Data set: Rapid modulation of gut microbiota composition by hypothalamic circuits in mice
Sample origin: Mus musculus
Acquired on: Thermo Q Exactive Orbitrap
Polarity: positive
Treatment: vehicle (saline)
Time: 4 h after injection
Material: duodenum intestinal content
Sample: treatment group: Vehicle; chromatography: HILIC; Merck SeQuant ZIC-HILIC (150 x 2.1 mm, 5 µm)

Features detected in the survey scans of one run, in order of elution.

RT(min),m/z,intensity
20.66,66.0340,1.9e5
20.66,227.0338,1.3e5
20.66,268.9803,8.8e4
20.66,210.9637,8.5e4
20.66,213.0181,5.6e4
20.66,222.0549,4.7e4
20.66,295.2264,3.8e4
20.66,146.0600,3.5e4
20.71,150.0583,1.2e6
20.71,83.0811,1.1e5
20.71,122.5470,1.0e5
20.71,241.9613,4.7e4
20.77,81.0425,8.8e4
20.77,132.0979,4.9e4
20.77,132.1070,4.5e4
20.82,155.0926,6.0e4
20.93,150.0583,8.6e5
20.93,141.1134,4.7e5
20.93,114.0629,3.1e5
20.93,114.0622,3.0e5
20.93,647.3806,5.7e4
20.93,426.3208,5.3e4
20.93,126.0914,5.0e4
20.98,110.0600,1.1e5
20.98,409.3136,3.7e4
20.98,174.1124,3.6e4
21.30,141.1134,5.2e5
21.30,110.0600,1.1e5
21.30,353.2680,3.6e4
21.41,79.9898,4.9e5
21.62,84.0637,1.8e6
21.62,72.0809,1.0e6
21.73,144.9821,1.2e6
21.73,88.0757,9.4e5
21.73,82.0481,5.7e5
21.73,79.9897,5.4e5
21.73,141.1134,5.1e5
21.73,114.0628,2.9e5
21.73,111.0894,8.2e4
21.73,238.0991,6.0e4
